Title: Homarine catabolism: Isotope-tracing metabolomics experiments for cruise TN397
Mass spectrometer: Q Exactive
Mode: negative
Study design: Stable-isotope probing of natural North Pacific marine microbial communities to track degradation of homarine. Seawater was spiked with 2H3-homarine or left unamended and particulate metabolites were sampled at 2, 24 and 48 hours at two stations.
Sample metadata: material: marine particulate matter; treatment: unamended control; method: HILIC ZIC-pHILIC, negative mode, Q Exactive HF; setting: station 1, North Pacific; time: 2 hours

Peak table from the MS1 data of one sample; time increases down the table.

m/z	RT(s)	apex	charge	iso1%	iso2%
122.035	724	2.9e5	-	-	-
146.054	724	5.2e4	-	-	-
115.014	724	4.8e4	-	-	-
148.062	724	4.7e4	-	-	-
215.010	724	4.4e4	-	-	-
147.067	725	2.1e5	-	-	-
61.043	725	5.5e4	-	-	-
169.051	725	5.2e4	-	-	-
82.960	727	7.2e4	-	-	-
152.970	727	7.2e4	-	-	-
212.938	727	6.2e4	-	-	-
194.939	727	5.8e4	-	-	-
377.086	729	9.6e4	-	-	-
341.109	730	3.8e5	1	23	-
84.044	730	6.2e4	-	-	-
71.013	730	6.1e4	-	-	-
87.044	731	3.6e5	-	-	-
122.035	731	2.8e5	-	-	-
187.024	731	4.8e4	-	-	-
151.039	731	4.1e4	-	-	-
151.050	732	5.0e4	-	-	-
119.035	732	4.1e4	-	-	-
81.045	733	5.0e5	-	-	-
82.029	733	4.9e5	-	-	-
122.035	733	4.2e5	-	-	-
76.987	733	3.9e5	-	-	-
123.055	733	3.6e5	-	-	-
110.035	733	3.4e5	-	-	-
66.009	733	3.4e5	-	-	-
107.024	733	3.3e5	-	-	-
171.067	733	3.2e5	-	-	-
111.055	733	3.1e5	-	-	-
186.078	733	2.1e5	-	-	-
144.056	733	1.5e5	-	-	-
108.056	733	1.2e5	-	-	-
158.046	733	8.6e4	-	-	-
210.078	733	7.7e4	-	-	-
142.040	733	7.1e4	-	-	-
61.004	733	7.0e4	-	-	-
257.939	733	6.6e4	-	-	-
116.034	733	6.3e4	-	-	-
201.078	733	6.0e4	-	-	-
178.062	733	5.7e4	-	-	-
112.039	733	5.5e4	-	-	-
158.072	733	5.5e4	-	-	-
147.056	733	4.2e4	-	-	-
95.024	734	4.7e5	-	-	-
163.062	734	3.9e5	-	-	-
86.024	734	3.6e5	-	-	-
97.040	734	2.5e5	-	-	-
125.035	734	1.6e5	-	-	-
135.067	734	9.8e4	-	-	-
228.070	734	6.4e4	-	-	-
79.029	734	6.2e4	-	-	-
200.057	734	5.0e4	-	-	-
131.082	734	4.3e4	-	-	-
61.027	735	7.7e4	-	-	-
172.010	736	6.5e4	-	-	-
61.115	737	2.4e5	-	-	-
88.039	737	1.5e5	-	-	-
61.027	737	9.6e4	-	-	-
193.073	737	7.7e4	-	-	-
191.093	737	6.9e4	-	-	-
204.089	737	6.4e4	-	-	-
91.021	738	2.6e5	-	-	-
162.078	738	7.3e4	-	-	-
132.019	738	6.6e4	-	-	-
94.040	738	6.6e4	-	-	-
95.060	738	6.5e4	-	-	-
176.082	738	5.4e4	-	-	-
131.035	739	4.3e5	-	-	-
177.078	739	1.6e5	-	-	-
202.073	739	1.2e5	-	-	-
214.081	739	9.5e4	-	-	-
87.019	739	9.3e4	-	-	-
148.062	739	6.4e4	-	-	-
167.057	739	6.1e4	-	-	-
203.093	739	5.8e4	-	-	-
146.054	739	5.4e4	-	-	-
188.057	739	5.3e4	-	-	-
143.035	739	4.8e4	-	-	-
154.011	739	4.5e4	-	-	-
107.043	740	3.9e5	-	-	-
101.060	740	2.4e5	-	-	-
76.003	740	2.3e5	-	-	-
189.078	740	1.8e5	-	-	-
133.040	740	1.4e5	-	-	-
216.089	740	1.0e5	-	-	-
137.046	740	9.0e4	-	-	-
151.062	740	8.4e4	-	-	-
225.089	740	7.1e4	-	-	-
200.094	740	7.0e4	-	-	-
159.030	740	6.8e4	-	-	-
115.029	740	6.4e4	-	-	-
191.057	740	6.2e4	-	-	-
115.050	740	5.6e4	-	-	-
61.043	740	5.5e4	-	-	-
154.061	740	5.2e4	-	-	-
183.067	742	9.9e4	-	-	-
179.057	743	5.4e4	-	-	-
165.019	747	1.2e5	-	-	-
93.019	747	4.9e4	-	-	-
122.035	748	3.8e5	-	-	-
76.987	748	2.7e5	-	-	-
152.046	748	1.3e5	-	-	-
132.019	748	4.7e4	-	-	-
215.074	750	1.1e5	-	-	-
61.001	752	4.3e5	-	-	-
228.089	752	5.6e4	-	-	-
98.024	753	1.9e5	-	-	-
61.027	754	1.1e5	-	-	-
169.098	754	6.9e4	-	-	-
116.034	754	5.2e4	-	-	-
93.045	755	5.6e4	-	-	-
134.894	755	4.4e4	-	-	-
214.080	756	7.3e4	-	-	-
201.078	756	5.7e4	-	-	-
94.931	756	5.1e4	-	-	-
211.912	756	5.0e4	-	-	-
248.766	756	4.8e4	-	-	-
179.057	756	4.5e4	-	-	-
129.018	757	8.1e4	-	-	-
84.044	757	5.0e4	-	-	-
215.009	757	4.5e4	-	-	-
157.011	758	5.1e4	-	-	-
61.043	760	5.0e4	-	-	-
100.985	761	1.4e5	-	-	-
147.029	762	4.0e5	-	-	-
212.937	762	4.3e4	-	-	-
129.055	763	5.6e4	-	-	-
228.089	764	5.1e4	-	-	-
196.063	764	5.0e4	-	-	-
95.979	765	4.3e5	-	-	-
73.028	765	2.6e5	-	-	-
156.056	765	6.0e4	-	-	-
191.057	765	4.9e4	-	-	-
191.093	766	6.8e4	-	-	-
115.050	766	4.4e4	-	-	-
99.008	766	4.3e4	-	-	-
61.036	767	9.9e4	-	-	-
116.034	768	4.7e4	-	-	-
211.912	769	4.9e4	-	-	-
94.040	769	4.7e4	-	-	-
151.050	770	6.4e4	-	-	-
200.094	770	5.8e4	-	-	-
225.089	770	5.2e4	-	-	-
132.019	770	4.8e4	-	-	-
143.035	770	4.5e4	-	-	-
82.040	771	5.4e5	-	-	-
122.035	771	3.9e5	-	-	-
123.055	771	3.7e5	-	-	-
133.051	771	3.7e5	-	-	-
110.035	771	3.3e5	-	-	-
202.073	771	1.2e5	-	-	-
193.073	771	7.1e4	-	-	-
188.057	771	6.2e4	-	-	-
122.071	771	5.6e4	-	-	-
148.062	771	5.5e4	-	-	-
125.071	771	5.3e4	-	-	-
154.061	771	4.8e4	-	-	-
142.040	771	4.4e4	-	-	-
145.013	772	1.2e5	-	-	-
158.072	772	5.1e4	-	-	-
323.029	772	4.7e4	-	-	-
203.093	772	4.7e4	-	-	-
134.894	773	4.3e4	-	-	-
101.023	774	1.2e5	-	-	-
101.035	775	7.1e4	-	-	-
76.990	777	1.6e5	-	-	-
144.975	778	4.9e4	-	-	-
169.051	778	4.3e4	-	-	-
93.033	779	2.5e5	-	-	-
115.014	779	5.2e4	-	-	-
341.109	779	4.4e4	-	-	-
177.040	780	1.5e5	-	-	-
214.081	780	8.3e4	-	-	-
159.029	780	6.5e4	-	-	-
112.014	780	5.9e4	-	-	-
132.029	780	5.3e4	-	-	-
95.979	781	3.5e5	-	-	-
211.912	781	6.0e4	-	-	-
117.045	783	4.8e4	-	-	-
61.027	785	9.2e4	-	-	-
143.107	786	1.7e5	-	-	-
228.070	787	4.4e4	-	-	-
205.073	789	6.6e4	-	-	-
196.063	789	5.8e4	-	-	-
204.089	789	5.6e4	-	-	-
137.054	789	4.9e4	-	-	-
61.027	793	9.8e4	-	-	-
80.011	793	5.7e4	-	-	-
93.000	793	5.2e4	-	-	-
133.013	795	5.2e5	-	-	-
174.078	795	6.8e4	-	-	-
157.011	795	5.9e4	-	-	-
144.975	795	4.3e4	-	-	-
175.024	796	4.5e5	1	8	-
87.044	796	3.0e5	-	-	-
61.036	796	1.0e5	-	-	-
122.024	796	4.5e4	-	-	-
129.055	797	6.8e4	-	-	-
61.009	797	5.3e4	-	-	-
85.040	797	4.4e4	-	-	-
117.020	798	6.9e4	-	-	-
93.028	798	6.4e4	-	-	-
61.002	800	2.8e5	-	-	-
132.983	800	2.6e5	-	-	-
61.005	800	7.0e4	-	-	-
140.965	801	1.3e5	-	-	-
61.017	803	5.5e5	-	-	-
171.138	803	6.5e4	-	-	-
151.039	803	4.5e4	-	-	-
76.987	804	3.0e5	-	-	-
61.027	804	9.4e4	-	-	-
107.037	804	8.1e4	-	-	-
115.050	804	4.5e4	-	-	-
82.040	805	5.3e5	-	-	-
103.003	805	4.3e5	-	-	-
115.003	805	1.0e5	-	-	-
98.973	805	5.5e4	-	-	-
134.017	806	5.7e4	-	-	-
61.017	807	5.0e5	-	-	-
205.159	807	7.3e4	-	-	-
95.975	807	4.7e4	-	-	-
117.045	808	5.2e4	-	-	-
228.070	808	4.9e4	-	-	-
208.934	809	4.9e4	-	-	-
84.044	809	4.9e4	-	-	-
200.057	809	4.8e4	-	-	-
87.044	810	2.7e5	-	-	-
180.958	810	6.6e4	-	-	-
152.986	812	1.7e5	-	-	-
216.089	812	1.0e5	-	-	-
117.020	812	9.8e4	-	-	-
200.094	812	7.8e4	-	-	-
204.089	812	5.1e4	-	-	-
148.062	812	5.0e4	-	-	-
192.972	812	4.5e4	-	-	-
61.001	813	3.2e5	-	-	-
132.019	813	4.7e4	-	-	-
61.004	814	7.6e4	-	-	-
191.057	814	5.7e4	-	-	-
176.082	814	5.0e4	-	-	-
121.059	814	4.2e4	-	-	-
82.040	815	4.9e5	-	-	-
165.077	815	1.1e5	-	-	-
213.074	815	8.6e4	-	-	-
147.030	815	4.9e4	-	-	-
123.067	815	4.6e4	-	-	-
91.021	816	2.4e5	-	-	-
113.023	816	4.3e4	-	-	-
152.970	817	4.3e4	-	-	-
143.035	818	4.6e4	-	-	-
76.987	819	5.2e5	-	-	-
122.035	819	5.2e5	-	-	-
131.035	819	4.8e5	-	-	-
82.040	819	4.7e5	-	-	-
118.040	819	3.9e5	-	-	-
137.035	819	1.3e5	-	-	-
117.020	819	7.5e4	-	-	-
169.051	819	7.1e4	-	-	-
167.057	819	5.0e4	-	-	-
162.030	819	4.5e4	-	-	-
61.017	820	5.0e5	-	-	-
61.001	820	4.8e5	-	-	-
85.039	820	5.4e4	-	-	-
80.011	820	5.1e4	-	-	-
96.044	820	4.4e4	-	-	-
108.044	820	4.2e4	-	-	-
85.003	820	4.2e4	-	-	-
61.001	821	5.5e5	-	-	-
148.961	821	1.9e5	-	-	-
125.035	821	1.6e5	-	-	-
91.039	821	6.6e4	-	-	-
214.081	822	1.0e5	-	-	-
61.036	822	9.9e4	-	-	-
137.054	822	4.3e4	-	-	-
215.009	824	4.5e4	-	-	-
92.959	825	7.0e4	-	-	-
82.040	826	4.6e5	-	-	-
96.959	827	1.0e5	-	-	-
196.062	827	5.0e4	-	-	-
141.066	827	4.4e4	-	-	-
61.009	830	4.4e4	-	-	-
112.998	831	1.5e5	-	-	-
214.080	831	9.4e4	-	-	-
192.972	831	4.8e4	-	-	-
99.008	831	4.5e4	-	-	-
117.091	832	7.7e4	-	-	-
289.033	832	6.9e4	-	-	-
155.035	832	4.9e4	-	-	-
68.024	832	4.4e4	-	-	-
199.062	832	4.3e4	-	-	-
206.952	833	8.9e4	-	-	-
157.011	833	6.7e4	-	-	-
93.000	833	4.1e4	-	-	-
179.056	834	8.7e4	-	-	-
136.051	835	5.7e5	-	-	-
151.051	835	6.2e4	-	-	-
193.073	835	5.9e4	-	-	-
112.014	835	5.2e4	-	-	-
113.023	835	5.0e4	-	-	-
93.020	835	5.0e4	-	-	-
200.057	835	4.7e4	-	-	-
210.078	836	7.8e4	-	-	-
141.030	836	4.8e4	-	-	-
119.035	836	4.2e4	-	-	-
122.071	837	5.3e4	-	-	-
76.987	838	4.0e5	-	-	-
211.912	838	5.2e4	-	-	-
122.035	839	4.1e5	-	-	-
97.040	839	2.8e5	-	-	-
71.013	839	7.3e4	-	-	-
116.034	839	6.2e4	-	-	-
93.045	839	5.7e4	-	-	-
61.043	839	5.7e4	-	-	-
228.089	839	5.4e4	-	-	-
239.106	839	4.9e4	-	-	-
228.070	840	5.6e4	-	-	-
204.089	840	5.1e4	-	-	-
169.098	841	5.7e4	-	-	-
85.040	841	4.9e4	-	-	-
117.020	843	7.1e4	-	-	-
107.024	844	3.1e5	-	-	-
76.990	846	2.0e5	-	-	-
205.073	847	6.5e4	-	-	-
190.974	849	1.1e5	-	-	-
200.986	849	7.1e4	-	-	-
165.041	849	4.3e4	-	-	-
127.014	849	4.3e4	-	-	-
61.002	850	1.4e5	-	-	-
158.046	850	1.2e5	-	-	-
115.029	850	1.0e5	-	-	-
172.976	850	9.8e4	-	-	-
117.020	850	9.3e4	-	-	-
191.093	850	8.4e4	-	-	-
129.055	850	6.9e4	-	-	-
169.051	850	6.2e4	-	-	-
143.035	850	6.0e4	-	-	-
108.044	850	5.4e4	-	-	-
158.035	850	4.2e4	-	-	-
61.036	850	9.9e4	-	-	-
177.041	851	4.3e4	-	-	-
115.006	852	4.4e4	-	-	-
61.017	854	4.6e5	-	-	-
134.981	854	1.0e5	-	-	-
97.972	854	5.3e4	-	-	-
157.011	854	5.1e4	-	-	-
97.003	854	4.4e4	-	-	-
238.949	854	4.3e4	-	-	-
75.993	855	1.8e5	-	-	-
115.050	855	5.1e4	-	-	-
98.973	855	4.6e4	-	-	-
63.999	856	1.0e5	-	-	-
191.975	856	6.6e4	-	-	-
61.009	856	4.5e4	-	-	-
158.035	856	4.3e4	-	-	-
133.984	857	8.5e4	-	-	-
110.024	857	7.5e4	-	-	-
93.000	857	5.0e4	-	-	-
85.040	858	6.3e4	-	-	-
123.030	858	4.3e4	-	-	-
132.983	859	3.3e5	-	-	-
214.081	859	8.6e4	-	-	-
95.060	859	7.4e4	-	-	-
256.947	859	7.2e4	-	-	-
205.160	859	4.6e4	-	-	-
147.056	859	4.5e4	-	-	-
202.073	860	1.4e5	-	-	-
135.055	860	1.1e5	-	-	-
135.067	860	1.0e5	-	-	-
158.072	860	7.3e4	-	-	-
179.057	860	7.0e4	-	-	-
151.050	860	5.7e4	-	-	-
176.082	860	5.4e4	-	-	-
191.057	860	5.4e4	-	-	-
239.106	860	5.3e4	-	-	-
183.067	861	9.6e4	-	-	-
156.056	861	9.5e4	-	-	-
143.035	861	7.1e4	-	-	-
178.062	861	7.0e4	-	-	-
230.105	861	5.7e4	-	-	-
82.040	862	5.6e5	-	-	-
135.944	863	9.2e4	-	-	-
132.019	864	5.4e4	-	-	-
72.992	865	1.2e5	-	-	-
225.089	865	8.0e4	-	-	-
108.032	865	4.7e4	-	-	-
119.035	865	4.4e4	-	-	-
87.044	866	2.8e5	-	-	-
96.008	866	1.3e5	-	-	-
100.039	866	1.1e5	-	-	-
122.071	866	5.2e4	-	-	-
159.067	867	3.4e5	-	-	-
157.123	867	1.7e5	-	-	-
146.071	867	1.5e5	-	-	-
120.019	868	1.8e5	-	-	-
84.019	868	1.7e5	-	-	-
187.062	868	1.4e5	-	-	-
92.049	868	1.3e5	-	-	-
